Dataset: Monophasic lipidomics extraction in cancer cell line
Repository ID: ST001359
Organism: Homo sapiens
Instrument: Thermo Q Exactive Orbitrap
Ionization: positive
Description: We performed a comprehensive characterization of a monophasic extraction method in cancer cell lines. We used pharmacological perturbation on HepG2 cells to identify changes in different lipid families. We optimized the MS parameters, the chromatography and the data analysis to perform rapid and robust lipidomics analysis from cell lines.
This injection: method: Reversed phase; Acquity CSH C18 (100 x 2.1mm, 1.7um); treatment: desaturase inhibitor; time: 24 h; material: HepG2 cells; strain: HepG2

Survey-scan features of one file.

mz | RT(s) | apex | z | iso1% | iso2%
971.9456 | 850 | 2.6e5 | 1 | 74 | -
413.2658 | 850 | 2.3e5 | - | - | -
832.8121 | 851 | 8.6e5 | 1 | 59 | -
884.8431 | 851 | 4.5e5 | 1 | 79 | -
917.7560 | 851 | 2.9e5 | - | - | -
945.9291 | 851 | 2.7e5 | 1 | 77 | -
899.8814 | 851 | 2.6e5 | - | - | -
920.9197 | 851 | 2.5e5 | - | - | -
1065.9286 | 851 | 2.4e5 | - | - | -
936.7998 | 851 | 2.7e6 | 1 | 80 | -
973.6837 | 851 | 1.1e6 | 1 | 65 | -
947.6689 | 851 | 6.2e5 | - | - | -
910.8552 | 851 | 2.5e5 | 1 | 79 | -
1046.9082 | 851 | 2.2e5 | - | - | -
518.5291 | 851 | 2.1e5 | - | - | -
858.8265 | 852 | 9.3e5 | 1 | 62 | -
802.6987 | 852 | 2.6e5 | - | - | -
823.6937 | 853 | 2.1e6 | - | - | -
945.8084 | 853 | 4.4e5 | - | - | -
866.8150 | 854 | 2.7e6 | 1 | 55 | -
844.6866 | 854 | 1.4e6 | - | - | -
805.7287 | 854 | 8.2e5 | 1 | 28 | -
523.4718 | 855 | 3.2e6 | 1 | 46 | -
577.4527 | 855 | 4.8e5 | - | - | -
831.7445 | 855 | 1.7e6 | 1 | 52 | 40
742.6492 | 855 | 1.7e6 | 1 | 61 | 12
819.7269 | 855 | 4.0e5 | - | - | -
603.4765 | 855 | 3.5e5 | - | - | -
982.7936 | 855 | 2.2e5 | - | - | -
869.6983 | 856 | 4.9e6 | 1 | 63 | 22
822.6747 | 856 | 4.7e6 | 1 | 57 | 15
822.6908 | 856 | 3.7e6 | - | - | -
603.5348 | 856 | 2.7e6 | 1 | 46 | 7
843.6838 | 856 | 2.1e6 | - | - | -
822.8592 | 856 | 1.4e6 | 1 | 55 | -
850.1188 | 856 | 3.9e5 | - | - | -
875.6483 | 856 | 7.8e5 | - | - | -
1003.8531 | 856 | 7.3e5 | - | - | -
1002.8462 | 856 | 6.4e5 | - | - | -
845.6883 | 856 | 6.3e5 | - | - | -
970.8206 | 856 | 4.8e5 | - | - | -
383.3301 | 856 | 4.4e5 | - | - | -
895.7138 | 857 | 4.2e6 | 1 | 60 | 20
551.5041 | 857 | 3.7e6 | 1 | 36 | 6
601.5191 | 857 | 1.5e6 | - | - | -
857.7587 | 857 | 1.4e6 | 1 | 41 | 30
956.8602 | 857 | 1.3e6 | - | - | -
602.5225 | 857 | 1.2e6 | - | - | -
999.7008 | 857 | 1.0e6 | - | - | -
876.4763 | 857 | 4.5e5 | - | - | -
716.6312 | 857 | 2.8e5 | - | - | -
640.6029 | 859 | 4.4e6 | 1 | 45 | 11
874.8567 | 859 | 2.2e6 | - | - | -
991.9209 | 859 | 1.8e6 | 1 | 86 | 41
900.8929 | 859 | 1.6e6 | - | - | -
386.3776 | 859 | 9.7e5 | 1 | 27 | -
900.8747 | 859 | 9.5e5 | - | - | -
900.6808 | 859 | 4.7e5 | - | - | -
663.4532 | 859 | 2.8e5 | - | - | -
892.7448 | 859 | 2.2e5 | - | - | -
809.7417 | 859 | 2.0e5 | - | - | -
391.2840 | 861 | 3.0e6 | 1 | 28 | -
964.8297 | 861 | 1.9e6 | - | - | -
921.7275 | 861 | 1.8e6 | 1 | 66 | -
692.6327 | 861 | 1.0e6 | 1 | 60 | -
1079.9413 | 861 | 6.4e5 | 1 | 62 | -
537.4878 | 861 | 4.8e5 | - | - | -
883.7722 | 861 | 4.3e5 | - | - | -
872.8444 | 861 | 3.3e5 | - | - | -
258.0973 | 861 | 2.5e5 | - | - | -
938.8146 | 862 | 3.3e6 | 1 | 72 | -
880.8309 | 862 | 3.1e6 | 1 | 67 | 20
367.3356 | 862 | 1.0e6 | 1 | 38 | -
815.7118 | 862 | 1.0e6 | 1 | 65 | 25
1053.9268 | 862 | 5.7e5 | - | - | -
1000.7006 | 862 | 5.5e5 | - | - | -
520.5086 | 862 | 3.2e5 | - | - | -
1121.9941 | 862 | 3.0e5 | - | - | -
917.7550 | 862 | 2.6e5 | - | - | -
846.8307 | 862 | 2.1e5 | - | - | -
795.7250 | 862 | 2.1e5 | - | - | -
627.5353 | 862 | 2.1e5 | - | - | -
666.6184 | 863 | 3.7e6 | 1 | 50 | 14
1020.8950 | 863 | 1.5e6 | 1 | 72 | -
860.8423 | 863 | 7.1e5 | 1 | 64 | -
1034.9101 | 863 | 6.7e5 | 1 | 63 | -
1026.7173 | 863 | 5.1e5 | - | - | -
834.8298 | 863 | 4.7e5 | - | - | -
948.9530 | 863 | 2.6e5 | - | - | -
780.7419 | 863 | 2.2e5 | - | - | -
994.8777 | 864 | 2.2e6 | 1 | 70 | -
929.7561 | 864 | 2.0e6 | 1 | 71 | -
955.7698 | 864 | 1.5e6 | 1 | 76 | -
1008.8920 | 864 | 9.7e5 | 1 | 62 | -
990.8447 | 864 | 5.1e5 | 1 | 76 | -
945.7303 | 864 | 4.4e5 | - | - | -
971.7439 | 864 | 3.2e5 | - | - | -
649.5911 | 864 | 2.6e5 | - | - | -
281.1650 | 864 | 2.4e5 | - | - | -
962.8843 | 864 | 1.9e5 | - | - | -
863.4585 | 865 | 2.9e5 | - | - | -
841.7259 | 865 | 5.6e6 | 1 | 58 | 19
893.7565 | 865 | 5.4e6 | 1 | 60 | 20
883.7142 | 865 | 2.5e6 | 1 | 54 | 19
563.5033 | 865 | 1.5e6 | 1 | 42 | -
965.8352 | 865 | 1.0e6 | - | - | -
857.6992 | 865 | 9.9e5 | 1 | 70 | 23
479.3925 | 865 | 6.4e5 | - | - | -
889.8952 | 865 | 5.0e5 | - | - | -
961.6804 | 865 | 4.6e5 | 1 | 58 | -
864.8794 | 865 | 3.3e5 | - | - | -
863.4428 | 865 | 2.8e5 | 1 | 71 | -
591.5341 | 865 | 2.8e5 | 1 | 39 | -
355.2880 | 865 | 2.6e5 | - | - | -
897.8300 | 865 | 2.1e5 | - | - | -
565.5172 | 865 | 2.1e5 | - | - | -
889.9206 | 865 | 2.0e5 | - | - | -
987.7004 | 866 | 1.2e6 | 1 | 45 | 18
909.7309 | 866 | 1.0e6 | 1 | 66 | 28
589.5189 | 866 | 1.0e6 | 1 | 41 | -
845.7599 | 866 | 3.7e5 | - | - | -
1107.6593 | 866 | 3.5e5 | - | - | -
862.1116 | 866 | 2.5e5 | 1 | 44 | -
1022.9097 | 867 | 1.7e6 | 1 | 78 | -
1013.7126 | 867 | 6.6e5 | - | - | -
1036.9269 | 868 | 7.2e5 | 1 | 81 | 35
492.4048 | 868 | 6.0e5 | - | - | -
974.7651 | 868 | 3.0e5 | 1 | 42 | -
751.5600 | 868 | 2.8e5 | - | - | -
612.5565 | 868 | 2.0e5 | - | - | -
996.8944 | 868 | 4.2e6 | 1 | 77 | 42
478.3891 | 868 | 1.8e6 | - | - | -
263.2691 | 868 | 6.0e5 | - | - | -
901.7106 | 868 | 4.5e5 | - | - | -
901.7301 | 868 | 3.0e5 | - | - | -
424.3632 | 868 | 2.5e5 | - | - | -
1145.6756 | 868 | 2.3e5 | 1 | 71 | -
984.8940 | 869 | 4.6e6 | 1 | 66 | -
931.7714 | 869 | 4.2e6 | 1 | 69 | 24
366.2637 | 869 | 2.1e6 | 1 | 28 | -
1010.9095 | 869 | 1.8e6 | 1 | 67 | 26
947.7463 | 869 | 1.0e6 | 1 | 58 | 22
1025.7170 | 869 | 7.1e5 | - | - | -
901.8979 | 869 | 5.5e5 | - | - | -
764.5749 | 869 | 3.2e5 | - | - | -
1028.8658 | 869 | 2.8e5 | - | - | -
1050.9321 | 869 | 2.6e5 | - | - | -
526.4313 | 869 | 2.3e5 | - | - | -
380.2794 | 869 | 6.2e5 | 1 | 28 | -
301.1407 | 869 | 5.2e5 | 1 | 15 | -
750.5595 | 869 | 4.9e5 | - | - | -
1014.7187 | 869 | 3.8e5 | - | - | -
493.4085 | 869 | 2.5e5 | - | - | -
482.4050 | 869 | 2.3e5 | - | - | -
919.7725 | 870 | 1.2e6 | 1 | 64 | 28
383.3672 | 870 | 7.2e5 | 1 | 41 | -
1051.7290 | 870 | 4.4e5 | 1 | 82 | -
969.8693 | 870 | 3.8e5 | - | - | -
718.6509 | 870 | 3.2e5 | 1 | 68 | -
935.7427 | 870 | 2.8e5 | 1 | 63 | -
901.8783 | 870 | 2.4e5 | - | - | -
957.7872 | 870 | 1.9e6 | 1 | 66 | 21
912.8734 | 870 | 1.5e6 | 1 | 61 | -
829.7279 | 870 | 6.6e5 | 1 | 56 | -
973.9604 | 870 | 5.8e5 | 1 | 68 | -
999.9780 | 870 | 5.2e5 | 1 | 77 | -
973.7593 | 870 | 4.1e5 | - | - | -
987.9760 | 870 | 3.9e5 | 1 | 76 | -
382.8656 | 870 | 3.3e5 | - | - | -
1013.9903 | 870 | 2.8e5 | 1 | 78 | -
1009.8187 | 870 | 2.6e5 | - | - | -
975.6956 | 870 | 2.4e5 | 1 | 67 | -
262.9067 | 870 | 2.3e5 | - | - | -
1077.7489 | 870 | 2.2e5 | - | - | -
999.7748 | 870 | 2.2e5 | - | - | -
413.2661 | 870 | 1.9e5 | - | - | -
896.8561 | 870 | 1.9e5 | - | - | -
1004.8631 | 871 | 3.8e6 | 1 | 76 | 30
983.8039 | 871 | 1.1e6 | 1 | 74 | 26
1048.9240 | 871 | 7.8e5 | 1 | 76 | -
381.3515 | 871 | 6.5e5 | 1 | 37 | -
1024.9158 | 871 | 4.9e5 | - | - | -
1062.9437 | 871 | 3.5e5 | 1 | 59 | -
940.8314 | 872 | 3.7e6 | 1 | 69 | -
744.6657 | 872 | 2.6e6 | 1 | 48 | -
886.8594 | 872 | 1.5e6 | 1 | 58 | -
860.8449 | 872 | 1.2e6 | 1 | 48 | -
1001.7149 | 872 | 9.2e5 | - | - | -
1027.7280 | 872 | 7.7e5 | - | - | -
868.8516 | 872 | 2.1e5 | - | - | -
923.7454 | 873 | 2.3e6 | - | - | -
859.7763 | 874 | 3.1e6 | 1 | 53 | 41
998.8492 | 874 | 5.9e5 | - | - | -
902.1154 | 875 | 1.2e6 | 1 | 59 | -
851.4514 | 875 | 1.2e6 | 1 | 66 | -
833.7620 | 875 | 1.1e6 | - | - | -
903.5373 | 875 | 9.3e5 | 1 | 77 | -
897.7298 | 876 | 4.0e6 | 1 | 68 | 32
877.1310 | 876 | 2.0e6 | - | - | -
851.6799 | 876 | 1.6e6 | - | - | -
